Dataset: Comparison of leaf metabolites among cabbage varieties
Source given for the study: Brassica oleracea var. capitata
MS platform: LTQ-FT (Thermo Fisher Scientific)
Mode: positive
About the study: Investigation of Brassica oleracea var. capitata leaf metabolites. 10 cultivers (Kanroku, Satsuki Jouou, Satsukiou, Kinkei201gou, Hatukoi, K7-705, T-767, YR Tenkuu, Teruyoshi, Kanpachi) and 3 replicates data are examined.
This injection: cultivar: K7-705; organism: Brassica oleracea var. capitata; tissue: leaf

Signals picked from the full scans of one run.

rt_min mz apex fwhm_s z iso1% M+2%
50.66 1123.794 9.8e3 60 - - -
50.66 539.598 9.3e3 14 - - -
50.69 999.783 2.6e4 30 - - -
50.69 828.657 1.9e4 47 - - -
50.69 249.206 1.4e4 16 - - -
50.69 827.564 1.1e4 34 - - -
50.69 1123.830 8.7e3 7 - - -
50.69 1118.795 8.4e3 41 - - -
50.72 610.272 9.3e3 23 - - -
50.72 811.380 6.9e3 27 - - -
50.75 1021.768 2.0e4 41 1 70 -
50.75 380.337 1.8e4 9 - - -
50.75 1107.676 1.2e4 28 - - -
50.75 1140.863 1.1e4 56 - - -
50.75 555.175 1.0e4 16 - - -
50.78 376.021 2.6e4 76 - - -
50.78 703.510 2.4e4 119 - - -
50.78 731.541 1.6e4 47 - - -
50.78 941.640 9.1e3 38 - - -
50.78 804.576 8.8e3 25 - - -
50.78 309.004 7.2e3 18 - - -
50.81 1293.757 3.2e4 102 1 73 -
50.81 309.997 2.9e4 14 - - -
50.81 1315.740 2.7e4 83 - - -
50.81 1019.751 2.4e4 173 - - -
50.81 726.480 2.1e4 19 1 42 -
50.81 1118.764 1.5e4 78 1 77 -
50.81 430.371 1.1e4 38 - - -
50.81 269.815 1.1e4 30 - - -
50.81 1310.052 1.1e4 28 - - -
50.84 382.029 4.2e4 18 - - -
50.84 1000.786 1.6e4 93 - - -
50.84 1024.787 1.1e4 72 - - -
50.84 609.238 9.0e3 50 - - -
50.87 997.766 3.8e4 182 - - -
50.87 1036.777 2.1e4 122 - - -
50.87 1082.498 1.1e4 29 - - -
50.87 691.442 1.0e4 14 - - -
50.87 695.465 1.0e4 10 - - -
50.90 1125.724 1.5e4 19 - - -
